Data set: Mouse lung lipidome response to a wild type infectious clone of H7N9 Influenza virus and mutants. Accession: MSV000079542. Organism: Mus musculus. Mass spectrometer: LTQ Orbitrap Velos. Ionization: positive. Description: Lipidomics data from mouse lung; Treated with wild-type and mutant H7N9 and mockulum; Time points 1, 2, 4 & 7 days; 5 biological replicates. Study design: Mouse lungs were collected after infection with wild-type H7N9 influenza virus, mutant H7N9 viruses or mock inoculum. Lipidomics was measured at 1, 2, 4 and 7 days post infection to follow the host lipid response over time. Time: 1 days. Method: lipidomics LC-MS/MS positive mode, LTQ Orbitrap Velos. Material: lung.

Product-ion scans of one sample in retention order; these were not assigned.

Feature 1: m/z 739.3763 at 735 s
- 184.0958 (15);
- 253.1800 (18);
- 275.0822 (19);
- 277.1401 (13);
- 307.2906 (13);
- 361.2902 (17);
- 421.2996 (22);
- 429.0179 (13);
- 494.4224 (19);
- 497.4334 (15);
- 501.3001 (15);
- 516.2299 (15);
- 531.5300 (41);
- 545.3488 (50);
- 554.7559 (29);
- 556.4482 (14);
- 579.9673 (18);
- 598.6735 (13);
- 607.0577 (18);
- 636.2852 (14);
- 641.6864 (100);
- 646.4501 (26);
- 651.4337 (13);
- 652.3545 (24);
- 672.5027 (19);
- 673.6354 (62);
- 676.4414 (28);
- 677.7968 (13);
- 679.5681 (25);
- 680.3778 (12);
- 681.3867 (24);
- 694.6091 (18);
- 697.4210 (12);
- 704.3727 (14);
- 721.5632 (91);
- 722.6451 (18)

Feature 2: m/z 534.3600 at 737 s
- 321.1188 (4);
- 375.1704 (17);
- 376.1733 (83);
- 377.1761 (94);
- 427.8588 (2);
- 431.2339 (5);
- 432.2350 (39);
- 433.2378 (100);
- 488.2979 (5);
- 489.3009 (42);
- 491.3482 (2);
- 526.3147 (2);
- 528.1273 (2);
- 534.3567 (11)

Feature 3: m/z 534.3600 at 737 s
- 432.2589 (10);
- 433.2288 (18);
- 488.3530 (23);
- 489.2921 (100);
- 489.8944 (4)

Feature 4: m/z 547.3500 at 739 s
- 184.1569 (3);
- 185.0645 (5);
- 186.0774 (3);
- 341.1865 (3);
- 362.2849 (10);
- 405.3762 (10);
- 407.3042 (3);
- 442.3194 (5);
- 469.1827 (3);
- 484.3435 (2);
- 487.2729 (12);
- 489.4188 (14);
- 500.2895 (3);
- 501.3064 (6);
- 502.2969 (100);
- 503.3159 (2);
- 505.3334 (40);
- 512.1418 (4);
- 515.3571 (5);
- 529.4349 (41);
- 530.3835 (99);
- 531.5060 (2);
- 538.6246 (2)

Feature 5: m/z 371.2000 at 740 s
- 101.0593 (10);
- 111.0435 (1);
- 116.9675 (8);
- 129.0541 (1);
- 147.1160 (1);
- 159.0197 (48);
- 165.0303 (4);
- 183.0408 (1);
- 195.0349 (27);
- 211.0506 (4);
- 215.0817 (50);
- 268.9483 (2);
- 271.1445 (1);
- 310.9956 (1);
- 371.1961 (100)

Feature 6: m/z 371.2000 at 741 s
- 101.0255 (4);
- 128.9676 (6);
- 146.9960 (6);
- 158.9738 (46);
- 164.9664 (8);
- 194.9954 (5);
- 210.9967 (7);
- 215.0510 (100);
- 241.1297 (7);
- 259.1694 (20);
- 271.0500 (2);
- 295.0158 (3);
- 311.1176 (4);
- 315.1314 (6);
- 326.2684 (3);
- 328.9710 (24);
- 353.0877 (10);
- 355.1107 (7)

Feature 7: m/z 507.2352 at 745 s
- 122.0890 (10);
- 122.9969 (6);
- 141.1284 (2);
- 155.0532 (2);
- 184.0908 (5);
- 194.9450 (8);
- 198.1871 (3);
- 283.2678 (2);
- 297.1566 (8);
- 311.3294 (6);
- 352.3506 (4);
- 353.3448 (3);
- 361.3344 (4);
- 371.2990 (2);
- 378.7681 (4);
- 383.3293 (4);
- 384.3175 (5);
- 387.2169 (8);
- 415.4209 (4);
- 416.4157 (4);
- 421.3965 (23);
- 428.3788 (3);
- 445.3322 (19);
- 447.4275 (9);
- 450.0261 (8);
- 451.1653 (4);
- 453.4100 (19);
- 454.3885 (9);
- 458.7753 (9);
- 463.2391 (100);
- 464.3576 (5);
- 473.3983 (6);
- 489.3906 (22);
- 490.2878 (61);
- 491.2547 (21);
- 499.3730 (5)

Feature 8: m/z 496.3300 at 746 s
- 104.1065 (53);
- 105.1097 (16);
- 184.0721 (100);
- 185.0758 (41);
- 186.0765 (31);
- 435.1883 (3);
- 478.3173 (11);
- 496.3275 (19)

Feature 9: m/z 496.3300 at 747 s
- 104.0333 (6);
- 105.0786 (3);
- 183.9980 (17);
- 185.0316 (8);
- 186.0397 (5);
- 451.3648 (4);
- 476.3458 (6);
- 477.3659 (12);
- 478.3450 (100);
- 479.3809 (5)

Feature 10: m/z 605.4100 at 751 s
- 247.2742 (4);
- 265.3223 (17);
- 267.2960 (6);
- 321.3132 (3);
- 365.1540 (2);
- 531.5359 (3);
- 545.3077 (5);
- 546.4106 (17);
- 547.4052 (100);
- 560.4480 (3);
- 569.2561 (6);
- 573.3103 (3);
- 587.4423 (5);
- 588.5579 (11)

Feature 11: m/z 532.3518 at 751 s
- 319.1076 (5);
- 375.1699 (100);
- 431.2321 (81);
- 487.2943 (27);
- 532.3508 (5)

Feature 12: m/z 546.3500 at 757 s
- 184.0414 (58);
- 185.0350 (26);
- 186.0846 (16);
- 361.3112 (9);
- 403.2538 (3);
- 441.3615 (4);
- 485.3173 (4);
- 501.3068 (4);
- 526.5446 (3);
- 527.4733 (5);
- 528.4029 (99);
- 529.4503 (100)

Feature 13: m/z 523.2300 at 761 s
- 104.1066 (6);
- 124.9991 (2);
- 153.0265 (7);
- 184.0723 (100);
- 185.0759 (32);
- 186.0766 (25);
- 187.0807 (4);
- 449.1963 (2)

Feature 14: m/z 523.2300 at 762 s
- 163.9155 (2);
- 184.0126 (96);
- 184.9910 (34);
- 186.0148 (34);
- 187.0669 (3);
- 195.0378 (4);
- 239.0973 (2);
- 341.0450 (3);
- 407.1680 (2);
- 431.2735 (2);
- 446.1438 (3);
- 449.2456 (2);
- 459.1470 (5);
- 460.4002 (5);
- 462.4155 (3);
- 463.4326 (5);
- 464.3087 (4);
- 465.2439 (23);
- 467.2898 (10);
- 477.4276 (6);
- 478.2249 (4);
- 479.2317 (2);
- 481.1745 (30);
- 482.1642 (5);
- 502.3975 (7);
- 503.3864 (3);
- 504.3636 (100);
- 505.3718 (54);
- 506.3844 (8);
- 514.5698 (5)

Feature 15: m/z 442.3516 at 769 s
- 97.1019 (5);
- 111.1318 (6);
- 123.0390 (7);
- 125.0629 (12);
- 133.0811 (6);
- 137.1031 (7);
- 144.0055 (5);
- 144.9571 (54);
- 147.0505 (6);
- 151.1086 (10);
- 161.1192 (6);
- 165.1013 (10);
- 175.0927 (5);
- 179.1568 (4);
- 184.1162 (4);
- 189.0329 (5);
- 221.1311 (40);
- 239.1739 (98);
- 242.1700 (9);
- 245.1715 (34);
- 255.2209 (4);
- 263.2141 (22);
- 270.2693 (10);
- 271.1779 (8);
- 281.2860 (12);
- 299.3537 (5);
- 315.1959 (4);
- 323.2502 (4);
- 365.2521 (11);
- 379.3495 (26);
- 383.2662 (99);
- 384.2542 (4);
- 397.2711 (100);
- 407.2318 (6);
- 424.2633 (29);
- 425.3431 (14)

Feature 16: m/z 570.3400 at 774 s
- 184.0292 (11);
- 185.0402 (5);
- 186.0766 (3);
- 385.3456 (3);
- 509.2767 (13);
- 525.3882 (2);
- 550.3638 (3);
- 552.3860 (100);
- 553.4255 (12)

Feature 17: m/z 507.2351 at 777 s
- 195.0466 (8);
- 214.1872 (6);
- 225.0001 (9);
- 253.0480 (6);
- 255.1725 (7);
- 301.1098 (15);
- 357.0612 (6);
- 375.1434 (7);
- 376.7823 (5);
- 383.4242 (10);
- 395.1151 (8);
- 405.4129 (5);
- 406.2824 (11);
- 408.1956 (14);
- 411.4436 (6);
- 414.9035 (100);
- 418.2867 (9);
- 426.3659 (5);
- 444.3583 (9);
- 447.1918 (6);
- 448.1837 (10);
- 449.2698 (57);
- 450.1790 (8);
- 451.8698 (6);
- 458.9438 (6);
- 461.3454 (29);
- 462.5088 (16);
- 464.3171 (5);
- 471.5431 (10);
- 472.4589 (5);
- 479.2611 (16);
- 488.5159 (7);
- 489.3369 (32);
- 490.3321 (25);
- 491.1155 (7);
- 498.7933 (25)

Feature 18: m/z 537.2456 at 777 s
- 100.1122 (3);
- 137.9877 (2);
- 147.0652 (6);
- 149.0439 (76);
- 150.0427 (19);
- 167.0543 (17);
- 184.0720 (45);
- 185.0757 (6);
- 221.0832 (12);
- 222.0829 (7);
- 223.0618 (15);
- 224.0627 (7);
- 225.0415 (5);
- 239.0941 (6);
- 240.0922 (4);
- 253.2024 (2);
- 281.0494 (71);
- 282.0499 (72);
- 299.0599 (90);
- 300.0602 (100);
- 304.9031 (3);
- 322.9129 (4);
- 326.9644 (5);
- 327.9626 (6);
- 341.0170 (9);
- 342.0167 (11);
- 344.9739 (16);
- 345.9749 (25);
- 356.0627 (2);
- 359.0258 (8);
- 360.0263 (17);
- 415.0339 (18);
- 416.0342 (65);
- 419.8470 (5);
- 478.8607 (6);
- 504.1038 (3)

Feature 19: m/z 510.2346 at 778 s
- 104.1065 (4);
- 184.0722 (16);
- 331.1288 (48);
- 369.1807 (9);
- 377.0894 (21);
- 387.1912 (76);
- 409.1155 (20);
- 433.1514 (100);
- 447.1669 (3);
- 465.1774 (75)

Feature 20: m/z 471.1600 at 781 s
- 163.2105 (15);
- 166.1477 (9);
- 169.1418 (12);
- 171.1369 (11);
- 181.1095 (10);
- 191.2418 (9);
- 194.8908 (8);
- 200.0909 (8);
- 216.1988 (10);
- 225.2209 (10);
- 249.1927 (10);
- 277.2044 (9);
- 283.1735 (13);
- 297.2744 (10);
- 331.2889 (9);
- 350.3773 (25);
- 353.1708 (48);
- 367.7624 (11);
- 369.3033 (12);
- 371.4183 (13);
- 372.2648 (8);
- 383.0951 (11);
- 395.2185 (12);
- 407.3228 (9);
- 408.3882 (38);
- 411.2551 (86);
- 412.2268 (36);
- 413.2601 (19);
- 415.0577 (33);
- 426.3514 (37);
- 435.0514 (16);
- 436.2527 (8);
- 439.3607 (10);
- 453.1333 (100);
- 454.3128 (38);
- 462.3544 (30)

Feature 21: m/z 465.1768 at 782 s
- 331.1184 (4);
- 387.1644 (65);
- 409.0826 (26);
- 433.1794 (100);
- 447.3452 (4);
- 448.1481 (4)

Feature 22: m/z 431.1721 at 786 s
- 159.0035 (5);
- 209.0550 (3);
- 211.0140 (2);
- 215.1142 (13);
- 223.0413 (5);
- 237.0617 (3);
- 243.0747 (6);
- 271.2065 (37);
- 279.1442 (14);
- 311.3209 (2);
- 318.9920 (32);
- 320.9563 (29);
- 322.0839 (2);
- 335.1679 (98);
- 335.8227 (6);
- 343.0600 (9);
- 353.2610 (7);
- 367.3712 (3);
- 375.1570 (100);
- 376.1359 (4);
- 413.3602 (5);
- 431.1751 (39)

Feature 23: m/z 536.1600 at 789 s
- 147.0647 (4);
- 149.0439 (45);
- 167.0542 (9);
- 184.0720 (24);
- 221.0830 (12);
- 223.0620 (9);
- 225.0410 (2);
- 239.0930 (5);
- 281.0494 (77);
- 297.0805 (2);
- 299.0599 (100);
- 326.9630 (4);
- 341.0158 (10);
- 344.9742 (12);
- 359.0262 (16);
- 415.0341 (58);
- 503.1045 (10)

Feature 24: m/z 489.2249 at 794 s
- 123.1324 (7);
- 137.0838 (7);
- 195.1594 (6);
- 225.0460 (6);
- 282.2155 (6);
- 294.1679 (5);
- 295.0615 (6);
- 343.1828 (6);
- 349.2846 (8);
- 353.2257 (7);
- 371.2141 (10);
- 376.4090 (21);
- 377.2383 (16);
- 387.1494 (11);
- 388.3539 (30);
- 389.2444 (9);
- 401.1007 (20);
- 402.0144 (6);
- 405.2571 (6);
- 410.3849 (6);
- 415.1893 (9);
- 426.1839 (30);
- 427.1477 (9);
- 429.2542 (9);
- 430.1184 (14);
- 431.3302 (15);
- 432.2654 (33);
- 433.2709 (100);
- 440.9300 (6);
- 443.4611 (13);
- 444.3878 (58);
- 453.7487 (5);
- 455.7263 (5);
- 469.4536 (12);
- 471.1750 (73);
- 472.2087 (56)

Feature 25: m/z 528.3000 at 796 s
- 385.2593 (6);
- 386.2984 (4);
- 387.3174 (29);
- 465.4498 (2);
- 508.3493 (4);
- 510.3415 (100);
- 511.3050 (4)

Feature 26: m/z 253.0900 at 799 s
- 59.0709 (14);
- 81.0808 (2);
- 109.1411 (3);
- 127.1423 (3);
- 136.9943 (2);
- 139.1441 (3);
- 141.1626 (4);
- 153.0630 (2);
- 165.1020 (4);
- 169.1494 (4);
- 175.0834 (2);
- 177.0156 (2);
- 179.0925 (4);
- 193.0743 (6);
- 194.9915 (26);
- 197.0597 (7);
- 207.1536 (18);
- 209.1215 (5);
- 210.9610 (32);
- 217.1746 (21);
- 225.2197 (2);
- 235.1620 (100);
- 236.2137 (2)

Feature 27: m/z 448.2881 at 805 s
- 121.0973 (2);
- 157.0546 (3);
- 269.2559 (5);
- 287.2168 (2);
- 290.1796 (2);
- 305.2332 (4);
- 329.1431 (11);
- 385.2725 (2);
- 389.3073 (6);
- 392.2063 (5);
- 401.8946 (3);
- 403.2176 (100);
- 403.8470 (6);
- 432.1277 (3)

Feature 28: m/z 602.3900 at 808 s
- 170.9293 (4);
- 184.1564 (3);
- 266.2479 (5);
- 271.2646 (5);
- 274.0762 (3);
- 275.2689 (4);
- 296.7291 (3);
- 315.6985 (3);
- 341.2830 (3);
- 342.8644 (3);
- 363.2906 (3);
- 407.4330 (3);
- 444.2989 (4);
- 459.4548 (5);
- 461.4561 (4);
- 466.8916 (3);
- 486.2899 (3);
- 503.3079 (10);
- 509.4060 (6);
- 521.4277 (5);
- 525.4370 (5);
- 528.3822 (3);
- 538.6135 (6);
- 539.4727 (9);
- 540.7958 (3);
- 542.4619 (13);
- 543.2574 (9);
- 544.3788 (100);
- 545.2886 (4);
- 557.4360 (4);
- 566.2761 (8);
- 567.3387 (4);
- 570.2432 (6);
- 584.3029 (46);
- 585.4790 (30);
- 594.5900 (4)

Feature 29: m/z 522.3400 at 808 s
- 104.1065 (52);
- 105.1098 (16);
- 184.0722 (100);
- 185.0759 (38);
- 186.0766 (25);
- 504.3329 (11);
- 522.3430 (40)

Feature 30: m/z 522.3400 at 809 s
- 184.0180 (26);
- 184.9982 (9);
- 186.0033 (6);
- 502.5083 (6);
- 503.3454 (48);
- 504.3377 (100);
- 505.2508 (5)

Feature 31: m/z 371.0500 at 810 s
- 128.9984 (8);
- 146.9989 (12);
- 194.9719 (21);
- 241.0784 (18);
- 253.0650 (2);
- 259.1609 (44);
- 268.2544 (6);
- 268.9237 (3);
- 294.9626 (9);
- 301.1880 (4);
- 311.1086 (7);
- 325.4030 (4);
- 326.2346 (4);
- 329.0186 (90);
- 329.8112 (3);
- 353.0522 (27);
- 354.1292 (4);
- 355.0594 (100);
- 355.9170 (3)

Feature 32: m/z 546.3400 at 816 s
- 104.1065 (45);
- 105.1098 (15);
- 106.1104 (2);
- 124.9991 (2);
- 133.0853 (2);
- 167.9786 (8);
- 184.0721 (100);
- 185.0758 (38);
- 186.0767 (23);
- 485.2010 (33);
- 528.3320 (8);
- 546.3420 (14)

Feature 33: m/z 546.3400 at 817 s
- 183.9947 (14);
- 185.0211 (7);
- 186.0841 (3);
- 361.3316 (3);
- 485.2240 (21);
- 501.1911 (9);
- 526.4443 (3);
- 527.4362 (13);
- 528.3620 (100);
- 529.3846 (57)

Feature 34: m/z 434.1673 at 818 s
- 167.0439 (2);
- 297.0337 (23);
- 322.9056 (3);
- 371.1026 (11);
- 377.0059 (3);
- 378.0833 (2);
- 388.4744 (16);
- 389.0830 (100);
- 416.3130 (3)

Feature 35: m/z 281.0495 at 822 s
- 109.1502 (3);
- 123.1488 (3);
- 125.1203 (2);
- 139.1188 (2);
- 151.1871 (3);
- 155.1679 (3);
- 169.1566 (5);
- 179.1971 (3);
- 193.0869 (3);
- 211.1555 (2);
- 221.2014 (12);
- 222.2331 (2);
- 235.2411 (13);
- 237.2807 (3);
- 239.1851 (2);
- 245.2017 (22);
- 246.2896 (3);
- 262.2897 (5);
- 263.2012 (100);
- 264.2097 (13)

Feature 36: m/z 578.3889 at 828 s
- 184.0251 (7);
- 267.2637 (4);
- 342.2914 (5);
- 372.2382 (5);
- 386.8316 (9);
- 415.0699 (7);
- 420.1343 (4);
- 437.3504 (6);
- 438.3177 (4);
- 449.0429 (6);
- 451.2522 (6);
- 457.2817 (5);
- 461.2526 (8);
- 478.0661 (3);
- 479.2569 (19);
- 480.3388 (8);
- 481.4739 (9);
- 482.8689 (4);
- 504.2912 (7);
- 506.3366 (3);
- 514.4524 (14);
- 515.5153 (7);
- 517.2986 (4);
- 518.4569 (4);
- 519.2228 (12);
- 520.4580 (100);
- 523.1889 (4);
- 524.6531 (20);
- 533.3445 (12);
- 534.3257 (6);
- 538.7557 (4);
- 542.3938 (4);
- 543.3285 (6);
- 560.4084 (39);
- 561.3470 (22);
- 569.9841 (10)

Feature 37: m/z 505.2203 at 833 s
- 270.1828 (3);
- 283.0199 (3);
- 362.3452 (8);
- 363.2361 (4);
- 364.2472 (23);
- 391.1386 (2);
- 442.3120 (3);
- 444.3865 (8);
- 445.3055 (12);
- 446.3309 (2);
- 449.1974 (3);
- 462.4135 (2);
- 485.3051 (8);
- 486.4468 (14);
- 487.3196 (100);
- 488.3202 (80)

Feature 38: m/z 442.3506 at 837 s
- 109.1052 (2);
- 125.1063 (3);
- 144.9920 (13);
- 151.1151 (3);
- 157.0104 (3);
- 165.0810 (3);
- 207.1098 (2);
- 221.1708 (13);
- 239.1652 (31);
- 242.2319 (6);
- 245.2186 (10);
- 263.3114 (6);
- 269.2054 (3);
- 270.2195 (10);
- 271.1271 (24);
- 281.1518 (5);
- 284.2249 (3);
- 299.3590 (3);
- 316.2938 (3);
- 337.2469 (3);
- 343.3075 (2);
- 351.3127 (4);
- 361.2852 (3);
- 365.3338 (3);
- 379.3486 (18);
- 383.3700 (19);
- 384.3049 (4);
- 396.4302 (5);
- 397.3064 (100);
- 424.3127 (21);
- 425.3602 (14);
- 433.3514 (5)

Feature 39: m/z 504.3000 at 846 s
- 361.2839 (5);
- 362.2957 (6);
- 363.2535 (25);
- 441.3013 (2);
- 443.3466 (6);
- 444.3455 (5);
- 459.3370 (3);
- 461.2763 (2);
- 484.3252 (3);
- 486.2834 (100);
- 487.2777 (88);
- 487.9601 (4)

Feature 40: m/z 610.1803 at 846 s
- 149.0440 (18);
- 167.0545 (5);
- 184.0721 (28);
- 221.0829 (28);
- 225.0412 (3);
- 239.0932 (15);
- 266.9975 (6);
- 281.0494 (18);
- 285.0080 (31);
- 299.0599 (20);
- 344.9742 (5);
- 355.0677 (100);
- 400.9822 (14);
- 415.0350 (10);
- 418.9922 (6)
